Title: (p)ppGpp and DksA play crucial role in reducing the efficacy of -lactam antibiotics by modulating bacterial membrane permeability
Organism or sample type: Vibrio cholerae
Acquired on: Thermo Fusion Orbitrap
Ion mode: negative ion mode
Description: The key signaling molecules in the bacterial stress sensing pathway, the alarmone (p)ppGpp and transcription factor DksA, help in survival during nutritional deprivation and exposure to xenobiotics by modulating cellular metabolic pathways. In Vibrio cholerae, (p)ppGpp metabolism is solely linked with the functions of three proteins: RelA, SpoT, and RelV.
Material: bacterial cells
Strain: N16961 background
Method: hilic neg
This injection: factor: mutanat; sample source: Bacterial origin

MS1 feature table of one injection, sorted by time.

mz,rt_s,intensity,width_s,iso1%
98.9667,521,5.3e4,16,-
142.0201,521,4.2e4,138,-
143.0712,521,3.0e4,92,-
215.0328,521,5.2e3,48,-
232.8374,522,7.8e3,106,-
378.8856,522,7.7e3,193,-
354.8413,522,5.4e3,16,-
115.0763,524,3.4e4,46,-
113.0242,524,8.9e3,104,-
269.2488,524,6.8e3,133,-
280.8876,524,6.0e3,48,-
159.9922,524,5.8e3,195,-
72.9929,529,6.0e3,55,-
155.0712,529,5.4e3,78,-
334.8958,531,1.6e4,298,-
368.8932,531,1.5e4,350,-
588.8085,531,5.5e3,60,-
141.0920,531,4.9e3,108,-
322.8014,531,4.8e3,35,-
128.9594,533,4.8e3,156,-
134.0471,535,4.1e4,35,9
290.8614,535,8.3e3,85,-
101.0242,537,4.0e4,18,-
310.8513,537,1.3e4,181,-
170.9021,537,9.8e3,67,-
230.8403,537,8.8e3,135,-
514.8184,537,6.0e3,25,-
426.7942,538,7.7e3,108,-
510.8601,538,6.2e3,165,-
622.7494,538,5.9e3,32,-
474.8001,538,5.4e3,112,-
486.8156,538,5.3e3,69,-
108.9018,540,4.2e4,57,-
330.8148,540,8.5e3,236,-
202.9605,540,5.3e3,53,-
624.7464,540,5.1e3,11,-
214.9495,540,4.9e3,85,-
101.0242,542,3.7e4,9,-
280.9274,542,8.3e3,62,-
93.0092,544,7.1e3,384,-
111.0086,544,5.6e3,193,-
125.8998,544,4.9e3,76,-
146.0457,545,1.3e4,21,-
242.9854,545,6.9e3,284,-
572.7771,547,5.5e3,66,-
107.0249,547,4.7e3,42,-
392.9378,549,1.4e4,319,-
144.9732,549,1.1e4,513,-
312.8488,549,6.9e3,129,-
167.0713,549,5.2e3,55,-
240.9079,549,5.1e3,11,-
234.9759,551,1.2e4,285,-
408.8284,551,9.5e3,188,-
540.9127,551,6.8e3,16,-
608.7723,551,5.1e3,46,-
412.8829,552,7.5e3,140,-
157.0515,552,4.8e3,23,-
176.8433,556,1.5e4,219,-
135.0310,556,4.9e3,32,-
442.8258,558,5.7e3,127,-
526.7690,560,7.3e3,135,-
370.8907,561,7.2e3,189,-
390.2945,561,5.4e3,126,-
400.8675,561,5.3e3,51,-
108.9018,565,4.7e4,12,-
143.0712,565,3.0e4,44,-
328.8174,565,1.1e4,96,-
318.8644,565,7.7e3,129,-
476.8627,565,4.7e3,69,-
330.8798,567,8.5e3,147,-
112.0232,567,6.2e3,67,-
506.8886,568,5.4e3,37,-
532.8417,570,1.0e4,23,-
387.2755,570,8.1e3,94,-
89.0242,572,5.4e4,53,-
90.9356,572,6.9e3,120,-
143.9784,572,5.3e3,264,-
339.2002,574,6.8e3,163,-
279.2331,574,6.6e3,108,-
158.0821,574,4.8e3,73,-
614.8459,574,4.7e3,44,-
133.0141,575,5.4e4,78,-
486.8156,575,5.6e3,37,-
460.9153,575,4.8e3,21,-
344.8487,577,8.7e3,177,-
248.8688,577,5.9e3,152,-
406.9495,577,4.7e3,53,-
432.8728,579,9.3e3,186,-
490.9148,579,8.2e3,347,-
646.7932,579,7.8e3,57,-
444.8232,579,6.2e3,120,-
225.1861,579,5.1e3,67,-
129.0191,579,5.1e3,41,-
404.8123,579,5.0e3,255,-
98.9667,581,5.4e4,81,-
108.9018,581,4.8e4,19,-
135.8947,581,5.4e3,19,-
428.7918,583,7.4e3,207,-
270.2159,583,5.0e3,50,-
514.8185,583,4.7e3,28,-
306.8353,584,6.4e3,159,-
482.8442,584,4.9e3,39,-
624.7463,584,4.9e3,37,-
134.0471,588,4.1e4,37,8
346.8461,590,8.0e3,94,-
264.9137,590,5.1e3,66,-
108.9018,591,4.4e4,7,-
352.9971,591,6.3e3,34,-
210.9316,591,5.8e3,78,-
572.8605,593,1.2e4,67,-
312.1722,595,8.7e3,243,-
136.9226,595,5.3e3,241,-
466.8702,597,9.2e3,157,-
410.8200,598,4.9e3,14,-
151.0511,600,5.5e3,48,-
588.7511,600,5.4e3,113,-
221.0667,602,6.1e3,46,-
648.7907,602,4.9e3,35,-
584.7926,602,4.8e3,48,-
135.0308,604,4.9e3,30,-
108.9018,606,5.1e4,27,-
490.7741,606,7.1e3,80,-
428.8568,606,7.1e3,179,-
236.9714,606,4.7e3,18,-
141.0555,607,4.9e3,66,-
334.8384,609,9.4e3,152,-
416.8414,609,7.7e3,32,-
524.7714,611,7.3e3,37,-
486.8155,611,5.4e3,51,-
205.1598,613,7.7e3,172,-
612.7959,613,4.7e3,44,-
89.0242,614,5.3e4,46,-
282.2522,614,6.8e3,117,-
108.0211,614,4.7e3,21,-
98.9667,616,5.3e4,60,-
127.0011,618,4.8e4,16,-
134.0471,618,4.0e4,18,-
311.1689,618,3.4e4,361,-
123.0086,620,5.0e3,152,-
158.9700,622,3.2e4,299,-
215.0329,623,5.1e3,30,-
550.8138,625,7.7e3,151,-
270.2159,625,5.3e3,50,-
134.0471,629,3.8e4,18,-
101.0242,630,4.0e4,62,-
213.1860,630,5.3e3,101,-
227.9829,630,5.0e3,96,-
162.9398,632,4.9e3,144,-
130.9571,634,5.2e3,53,-
320.8043,634,5.1e3,12,-
161.9445,634,4.9e3,41,-
234.1581,637,8.5e3,27,-
228.8481,637,8.5e3,204,-
452.8365,637,8.2e3,234,-
468.8678,637,6.4e3,67,-
177.0920,641,5.7e3,276,-
127.0011,643,4.7e4,67,-
153.0304,643,6.7e3,124,-
202.9605,643,5.5e3,62,-
134.0358,643,4.9e3,53,-
134.0470,645,3.6e4,9,12
474.8834,645,1.5e4,349,-
134.9444,645,5.8e3,99,-
476.8627,645,5.6e3,37,-
314.9059,645,5.5e3,94,-
396.8577,645,5.1e3,64,-
125.9000,645,5.1e3,41,-
108.0208,645,4.9e3,14,-
180.8400,648,8.5e3,76,-
123.9019,650,1.1e4,213,-
330.8981,650,5.5e3,12,-
297.1532,652,1.6e4,400,-
74.0246,652,1.1e4,597,-
272.8381,652,5.1e3,136,-
133.0141,653,3.6e4,87,-
492.8370,653,8.4e3,14,-
96.9599,653,5.3e3,223,-
352.9971,655,5.0e3,110,-
134.0471,657,4.2e4,37,-
129.0556,657,3.7e4,104,-
171.1026,657,3.1e4,244,-
135.0310,657,5.0e3,14,-
514.8185,657,4.9e3,152,-
132.0566,657,4.8e3,25,-
115.0763,659,3.0e4,161,-
325.1845,659,2.7e4,269,-
236.8613,659,9.4e3,51,-
89.0242,660,5.2e4,57,-
654.8639,660,4.9e3,55,-
392.7971,662,5.5e3,115,-
101.0242,666,4.2e4,35,-
265.1481,666,6.2e3,235,-
530.8500,666,6.0e3,310,-
420.7214,666,5.1e3,44,-
534.8390,666,4.7e3,16,-
135.0307,667,5.5e3,14,-
99.0198,667,5.2e3,27,-
110.0358,671,7.5e3,493,-
129.0192,671,5.0e3,21,-
442.8258,675,6.6e3,57,-
630.8197,678,5.3e3,35,-
187.0975,680,6.8e3,156,-
326.1878,680,6.1e3,27,-
604.7827,680,4.9e3,14,-
129.0556,683,3.1e4,20,-
436.8705,683,5.4e3,105,-
410.8264,685,5.1e3,34,-
108.9018,687,4.9e4,81,-
374.9328,687,5.0e3,37,-
123.0198,687,5.0e3,12,-
158.0821,689,5.7e3,106,-
120.9276,690,5.4e3,69,-
346.9283,690,5.1e3,112,-
130.9571,692,5.7e3,92,-
134.9443,696,4.8e3,14,-
134.0471,698,3.5e4,16,-
171.8742,698,6.5e3,419,-
352.2132,698,5.8e3,163,-
155.0461,698,5.2e3,41,-
143.0712,699,3.4e4,115,14
414.8505,699,4.8e3,27,-
378.9045,703,6.6e3,158,-
396.8578,703,5.5e3,16,-
89.0242,705,5.0e4,7,-
127.0011,705,4.2e4,18,-
108.9018,705,4.0e4,9,-
134.0471,705,3.7e4,11,-
326.1108,705,5.9e3,276,-
129.0192,705,5.8e3,48,-
408.7709,705,5.5e3,73,-
484.8419,707,5.6e3,112,-
460.7974,707,4.8e3,89,-
622.7496,708,4.9e3,27,-
276.9555,710,5.3e3,254,-
152.0464,710,4.8e3,21,-
120.0565,710,4.8e3,110,-
89.0242,712,5.3e4,16,-
180.8399,712,7.5e3,32,-
128.9594,712,6.5e3,195,-
134.0471,714,4.2e4,51,-
108.9018,717,4.4e4,12,-
506.7482,717,4.7e3,82,-
98.9667,723,4.8e4,28,-
183.1026,723,6.1e3,203,-
108.0215,723,4.7e3,27,-
470.9125,724,9.5e3,254,-
312.9269,724,5.4e3,85,-
228.0082,724,5.0e3,34,-
144.1109,726,3.0e4,83,-
89.0242,728,5.5e4,30,-
127.0011,730,4.5e4,23,-
107.0249,730,6.7e3,150,-
94.0296,731,5.6e3,52,-
552.9157,733,5.0e3,14,-
140.0352,733,4.9e3,76,-
139.0511,735,5.1e3,286,-
468.8678,735,5.1e3,52,-
306.8354,735,5.0e3,34,-
548.8160,737,1.3e4,35,-
670.8377,737,4.8e3,48,-
141.0920,739,5.2e3,159,-
143.0712,742,3.4e4,48,-
134.9444,742,6.0e3,34,-
588.7510,747,7.0e3,23,-
106.0409,749,1.5e4,428,-
98.9667,751,5.0e4,30,-
176.9810,751,2.1e4,390,-
279.2331,753,4.7e3,41,-
122.0358,755,6.6e3,214,-
236.9713,755,5.6e3,328,-
396.9794,756,1.6e4,318,-
135.0310,756,5.2e3,85,-
378.8647,756,4.7e3,21,-
89.0242,758,4.9e4,7,-
135.0310,762,5.9e3,17,-
146.0457,762,4.7e3,40,-
223.0824,763,6.4e3,87,-
145.0504,767,7.9e3,44,-
85.0293,767,5.6e3,69,-
258.9843,767,5.1e3,28,-
134.0471,769,3.6e4,10,-
220.9960,769,4.8e3,11,-
202.0289,770,1.8e4,378,-
180.8400,770,9.2e3,92,-
125.8999,770,5.5e3,40,-
272.9697,770,5.1e3,123,-
162.0770,770,5.0e3,21,-
108.9018,772,4.5e4,65,-
178.9782,772,9.0e3,334,-
83.0249,774,3.1e4,322,-
299.0025,774,2.6e4,332,-
142.0508,774,7.4e3,195,-
89.0242,775,5.6e4,60,-
101.0242,775,4.3e4,103,-
375.2485,775,5.4e3,181,-
566.7695,777,5.4e3,37,-
295.2029,779,5.0e3,32,-
522.7796,779,4.9e3,12,-
228.0082,781,6.0e3,86,-
96.9599,781,5.1e3,158,-
390.2945,781,5.0e3,149,-
203.0230,783,3.8e4,151,-
225.1861,783,5.4e3,141,-
125.8995,783,5.4e3,56,-
232.9791,783,5.4e3,56,-
108.0215,783,5.1e3,49,-
484.8420,784,4.7e3,42,-
494.9569,786,1.3e4,306,-
604.7827,786,5.0e3,56,-
134.0471,788,3.7e4,27,-
552.9157,788,5.5e3,132,-
280.8876,791,6.6e3,272,-
101.0242,793,4.0e4,14,-
374.9327,795,5.6e3,131,-
514.8183,795,4.9e3,32,-
348.7864,795,4.8e3,14,-
99.0198,797,5.6e3,62,-
568.8897,797,4.9e3,48,-
382.8865,797,4.7e3,67,-
127.0011,799,4.1e4,44,-
83.0249,799,3.5e4,160,-
178.0622,799,4.7e3,48,-
108.9018,802,4.6e4,37,-
468.8678,802,5.2e3,130,-
134.0470,806,3.9e4,9,-
410.8263,806,5.9e3,87,-
460.7972,806,5.4e3,146,-
450.8963,806,5.0e3,100,-
135.0310,807,4.8e3,44,-
213.1860,807,4.7e3,69,-
408.7710,809,4.8e3,125,-
372.8127,809,4.7e3,172,-
136.9414,811,5.2e3,217,-
398.9776,813,5.7e3,281,-
540.7456,813,5.3e3,353,-
115.0399,814,3.5e4,97,-
199.1340,814,1.0e4,268,-
134.9444,814,5.7e3,83,-
152.0464,814,4.7e3,118,-
164.0208,816,6.0e3,125,-
566.7697,816,5.7e3,25,-
380.8894,816,5.5e3,99,-
406.9494,816,5.4e3,32,-
108.0204,818,6.1e3,247,-
130.9571,818,5.1e3,109,-
120.9276,820,5.1e3,69,-
185.0819,822,7.0e3,55,-
143.0712,823,3.3e4,74,12
187.0098,825,2.4e4,385,18
372.9353,825,9.4e3,224,-
290.9358,827,5.6e3,390,-
280.9274,827,5.4e3,148,-
283.0288,828,1.0e4,254,-
478.9830,828,7.2e3,181,-
136.0515,828,6.0e3,49,-
134.0471,830,4.0e4,37,-
98.9667,832,5.1e4,44,-
101.0242,832,4.8e4,83,-
454.9385,832,6.5e3,155,-
127.0011,834,4.1e4,11,-
174.9924,836,4.2e4,255,-
153.0304,836,6.5e3,81,-
670.8376,837,6.1e3,18,-
390.2946,841,5.4e3,33,-
272.9135,841,5.2e3,67,-
108.9018,843,4.5e4,30,-
115.0399,843,3.6e4,19,-
291.0275,843,6.8e3,83,-
112.9991,844,6.5e3,509,-
155.0713,844,6.0e3,261,-
157.0869,846,3.5e4,452,-
150.9479,846,4.9e3,40,-
179.0381,848,1.9e4,288,-
134.0471,850,3.8e4,12,-
127.0011,853,4.1e4,18,-
202.0263,853,3.5e4,379,-
496.9548,853,5.6e3,166,-
203.0230,855,4.3e4,255,-
472.9101,855,6.4e3,42,-
280.8876,857,6.6e3,72,-
458.9095,857,4.9e3,114,-
550.7955,857,4.8e3,19,-
270.2158,857,4.7e3,185,-
576.9602,859,5.9e3,58,-
301.0005,860,6.5e3,276,-
592.9343,864,7.2e3,95,-
381.0059,864,6.9e3,46,-
312.9327,864,6.2e3,63,-
119.0249,864,6.1e3,264,-
622.7498,864,5.6e3,55,-
85.0293,864,5.4e3,28,-
108.9018,865,4.5e4,23,-
264.8429,865,8.5e3,35,-
135.0310,869,5.2e3,79,-
127.0011,871,3.8e4,40,-
378.8646,871,5.1e3,89,-
88.0038,873,6.9e3,58,-
146.0457,874,5.2e3,49,-
648.7907,874,4.9e3,47,-
115.0399,876,3.8e4,33,-
